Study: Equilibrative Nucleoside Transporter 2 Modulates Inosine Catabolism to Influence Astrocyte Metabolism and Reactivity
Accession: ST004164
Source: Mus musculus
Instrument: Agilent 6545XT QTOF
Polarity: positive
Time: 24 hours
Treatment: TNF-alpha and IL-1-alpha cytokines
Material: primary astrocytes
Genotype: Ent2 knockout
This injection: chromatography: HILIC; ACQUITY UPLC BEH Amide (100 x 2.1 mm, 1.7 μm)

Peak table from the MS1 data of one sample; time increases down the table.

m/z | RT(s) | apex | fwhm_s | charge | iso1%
130.159 | 468 | 4.0e2 | 16 | - | -
212.094 | 468 | 3.9e2 | 8 | - | -
152.070 | 469 | 3.7e2 | 6 | - | -
175.119 | 469 | 4.5e2 | 35 | - | -
111.080 | 469 | 4.3e2 | 10 | - | -
153.091 | 471 | 3.3e2 | 4 | - | -
250.986 | 471 | 3.2e2 | 25 | - | -
147.169 | 471 | 5.2e2 | 99 | - | -
79.054 | 471 | 3.6e2 | 11 | - | -
155.070 | 471 | 2.9e2 | 4 | - | -
82.997 | 472 | 3.8e2 | 6 | - | -
132.076 | 474 | 3.5e2 | 21 | - | -
108.080 | 475 | 3.4e2 | 15 | - | -
176.874 | 475 | 2.6e2 | 4 | - | -
781.427 | 477 | 4.0e2 | 7 | - | -
111.044 | 477 | 2.8e2 | 4 | - | -
205.035 | 478 | 2.7e2 | 7 | - | -
956.740 | 479 | 3.1e2 | 2 | - | -
122.096 | 479 | 3.0e2 | 9 | - | -
218.185 | 480 | 5.1e2 | 39 | - | -
779.793 | 480 | 1.3e3 | 21 | - | -
779.883 | 480 | 1.0e3 | 21 | - | -
781.700 | 480 | 5.7e2 | 25 | - | -
128.126 | 480 | 5.1e2 | 76 | - | -
375.097 | 480 | 2.7e2 | 7 | - | -
714.977 | 481 | 7.1e2 | 8 | - | -
138.066 | 481 | 4.8e2 | 132 | - | -
1224.380 | 481 | 2.8e2 | 4 | - | -
1071.334 | 481 | 7.6e2 | 23 | - | -
956.626 | 481 | 3.8e2 | 5 | - | -
210.196 | 482 | 3.9e2 | 21 | - | -
156.961 | 482 | 2.6e2 | 3 | - | -
781.609 | 482 | 6.1e2 | 19 | - | -
129.102 | 482 | 2.7e2 | 4 | - | -
955.186 | 483 | 7.9e2 | 16 | - | -
111.080 | 483 | 5.5e2 | 5 | - | -
779.246 | 483 | 5.0e2 | 21 | - | -
79.054 | 483 | 3.2e2 | 2 | - | -
779.337 | 483 | 1.1e3 | 20 | - | -
954.963 | 483 | 9.6e2 | 21 | - | -
1074.081 | 483 | 3.3e2 | 8 | - | -
857.873 | 483 | 3.3e2 | 2 | - | -
952.744 | 484 | 1.8e3 | 20 | - | -
779.428 | 484 | 1.5e3 | 22 | - | -
857.370 | 484 | 1.2e3 | 19 | - | -
1071.585 | 484 | 9.9e2 | 22 | - | -
857.170 | 484 | 5.5e2 | 25 | - | -
1074.332 | 484 | 4.1e2 | 14 | - | -
952.856 | 484 | 1.7e3 | 18 | - | -
857.270 | 485 | 1.1e3 | 17 | - | -
714.894 | 485 | 8.1e2 | 17 | - | -
955.298 | 485 | 6.1e2 | 22 | - | -
956.740 | 485 | 4.5e2 | 8 | - | -
714.644 | 485 | 1.1e3 | 16 | - | -
1071.207 | 485 | 8.1e2 | 17 | - | -
1071.835 | 485 | 7.9e2 | 11 | - | -
956.847 | 485 | 4.9e2 | 7 | - | -
857.771 | 485 | 4.9e2 | 22 | - | -
139.075 | 485 | 3.6e2 | 17 | - | -
957.517 | 485 | 3.4e2 | 4 | - | -
144.102 | 485 | 3.2e2 | 11 | - | -
954.852 | 486 | 7.4e2 | 18 | - | -
859.466 | 486 | 4.2e2 | 6 | - | -
714.811 | 486 | 9.8e2 | 15 | - | -
714.727 | 487 | 1.2e3 | 17 | - | -
952.967 | 487 | 1.1e3 | 20 | - | -
953.189 | 487 | 6.0e2 | 19 | - | -
81.913 | 487 | 6.0e2 | 328 | - | -
779.975 | 487 | 5.9e2 | 14 | - | -
859.568 | 487 | 5.3e2 | 15 | - | -
952.186 | 487 | 5.0e2 | 28 | - | -
1074.458 | 487 | 4.1e2 | 16 | - | -
716.641 | 487 | 3.5e2 | 8 | - | -
952.299 | 487 | 1.2e3 | 20 | - | -
194.117 | 487 | 9.0e2 | 255 | - | -
716.559 | 487 | 4.4e2 | 6 | - | -
780.066 | 487 | 4.4e2 | 7 | - | -
857.070 | 487 | 4.2e2 | 3 | - | -
1224.525 | 487 | 2.6e2 | 6 | - | -
100.076 | 487 | 2.5e2 | 4 | - | -
857.471 | 488 | 1.3e3 | 16 | - | -
955.075 | 488 | 7.4e2 | 21 | - | -
1071.961 | 488 | 5.3e2 | 18 | - | -
716.474 | 488 | 4.0e2 | 4 | - | -
779.701 | 488 | 1.8e3 | 22 | - | -
857.571 | 488 | 9.1e2 | 19 | - | -
1074.208 | 488 | 4.2e2 | 16 | - | -
1023.556 | 488 | 3.4e2 | 6 | - | -
714.560 | 489 | 1.0e3 | 15 | - | -
857.671 | 489 | 6.7e2 | 23 | - | -
781.426 | 489 | 4.9e2 | 11 | - | -
957.183 | 489 | 3.6e2 | 9 | - | -
1071.459 | 489 | 9.8e2 | 22 | - | -
1071.710 | 489 | 7.8e2 | 24 | - | -
953.078 | 489 | 7.6e2 | 22 | - | -
909.829 | 489 | 5.2e2 | 9 | 3 | 110
1072.086 | 489 | 3.2e2 | 6 | - | -
116.071 | 489 | 2.7e2 | 6 | - | -
909.940 | 490 | 8.6e2 | 8 | - | -
956.628 | 490 | 4.3e2 | 4 | - | -
109.064 | 490 | 3.8e2 | 6 | - | -
909.720 | 490 | 3.5e2 | 8 | 3 | 177
954.741 | 490 | 6.0e2 | 23 | - | -
781.517 | 490 | 5.9e2 | 23 | - | -
184.073 | 490 | 4.0e2 | 30 | - | -
956.960 | 490 | 3.7e2 | 9 | - | -
859.768 | 490 | 3.6e2 | 3 | - | -
122.096 | 490 | 3.0e2 | 11 | - | -
82.998 | 491 | 3.0e2 | 4 | - | -
172.181 | 491 | 2.9e2 | 5 | - | -
910.275 | 491 | 4.4e2 | 7 | - | -
375.097 | 491 | 2.8e2 | 5 | - | -
714.476 | 492 | 6.1e2 | 27 | - | -
857.873 | 492 | 2.8e2 | 3 | - | -
715.059 | 492 | 3.2e2 | 3 | - | -
819.251 | 492 | 2.8e2 | 3 | - | -
112.076 | 493 | 2.3e2 | 3 | - | -
140.126 | 494 | 3.7e2 | 62 | - | -
79.054 | 495 | 4.0e2 | 11 | - | -
250.987 | 495 | 2.7e2 | 3 | - | -
1072.085 | 495 | 2.7e2 | 4 | - | -
139.076 | 495 | 3.4e2 | 9 | - | -
175.119 | 496 | 3.7e2 | 8 | - | -
315.239 | 496 | 3.6e2 | 11 | - | -
421.327 | 496 | 3.1e2 | 3 | - | -
127.075 | 497 | 3.5e2 | 36 | - | -
130.159 | 499 | 3.7e2 | 32 | - | -
109.064 | 500 | 3.9e2 | 7 | - | -
152.070 | 500 | 2.8e2 | 3 | - | -
210.196 | 501 | 3.3e2 | 8 | - | -
375.097 | 501 | 2.8e2 | 6 | - | -
155.070 | 501 | 2.6e2 | 7 | - | -
125.071 | 502 | 3.7e2 | 8 | - | -
122.096 | 502 | 2.4e2 | 4 | - | -
83.050 | 502 | 2.3e2 | 3 | - | -
172.181 | 504 | 2.9e2 | 9 | - | -
304.898 | 505 | 3.3e2 | 2 | - | -
142.142 | 506 | 5.0e2 | 107 | - | -
113.114 | 506 | 2.4e2 | 5 | - | -
112.076 | 507 | 3.3e2 | 6 | - | -
128.070 | 507 | 3.2e2 | 9 | - | -
156.961 | 507 | 3.4e2 | 4 | - | -
137.097 | 508 | 3.4e2 | 2 | - | -
375.098 | 508 | 2.8e2 | 3 | - | -
132.076 | 508 | 3.0e2 | 14 | - | -
100.075 | 508 | 2.7e2 | 6 | - | -
111.080 | 509 | 3.8e2 | 11 | - | -
82.998 | 509 | 2.7e2 | 4 | - | -
121.101 | 509 | 4.4e2 | 116 | - | -
235.060 | 509 | 2.3e2 | 3 | - | -
826.851 | 510 | 3.6e2 | 5 | - | -
152.070 | 510 | 2.9e2 | 7 | - | -
109.064 | 511 | 4.4e2 | 5 | - | -
901.747 | 511 | 3.2e2 | 3 | - | -
130.159 | 511 | 3.1e2 | 11 | - | -
763.325 | 513 | 3.1e2 | 5 | - | -
421.328 | 513 | 2.6e2 | 4 | - | -
121.064 | 515 | 2.8e2 | 4 | - | -
992.319 | 515 | 4.1e2 | 6 | - | -
91.054 | 516 | 4.9e2 | 60 | - | -
175.119 | 516 | 3.0e2 | 11 | - | -
304.898 | 516 | 3.6e2 | 25 | - | -
109.101 | 517 | 4.0e2 | 57 | - | -
375.097 | 517 | 2.9e2 | 5 | - | -
826.850 | 517 | 3.8e2 | 11 | - | -
113.109 | 518 | 4.7e2 | 27 | - | -
137.097 | 518 | 3.1e2 | 7 | - | -
901.746 | 519 | 4.0e2 | 8 | - | -
902.291 | 519 | 3.5e2 | 5 | - | -
165.054 | 519 | 2.8e2 | 4 | - | -
902.110 | 520 | 5.6e2 | 37 | - | -
826.934 | 520 | 4.0e2 | 7 | - | -
108.080 | 520 | 3.1e2 | 4 | - | -
763.324 | 520 | 3.5e2 | 3 | - | -
103.086 | 521 | 5.3e2 | 151 | - | -
139.075 | 521 | 4.4e2 | 33 | - | -
763.478 | 521 | 4.3e2 | 5 | - | -
826.768 | 521 | 3.4e2 | 8 | - | -
992.119 | 522 | 5.9e2 | 7 | - | -
153.091 | 522 | 4.3e2 | 30 | - | -
84.045 | 523 | 3.3e2 | 10 | - | -
111.080 | 524 | 4.2e2 | 13 | - | -
137.096 | 524 | 2.8e2 | 3 | - | -
250.986 | 525 | 3.6e2 | 30 | - | -
172.181 | 525 | 2.9e2 | 4 | - | -
902.202 | 525 | 4.7e2 | 19 | - | -
140.126 | 526 | 3.3e2 | 6 | - | -
827.018 | 526 | 4.0e2 | 4 | - | -
156.961 | 527 | 3.3e2 | 5 | - | -
121.064 | 527 | 2.4e2 | 5 | - | -
156.148 | 527 | 4.0e2 | 28 | - | -
763.249 | 528 | 2.6e2 | 4 | - | -
130.159 | 529 | 3.3e2 | 16 | - | -
109.064 | 529 | 3.8e2 | 18 | - | -
115.076 | 530 | 4.3e2 | 42 | - | -
763.402 | 530 | 3.9e2 | 4 | - | -
826.770 | 531 | 3.9e2 | 10 | - | -
827.016 | 531 | 3.6e2 | 4 | - | -
992.319 | 532 | 3.0e2 | 8 | - | -
261.191 | 533 | 3.4e2 | 6 | - | -
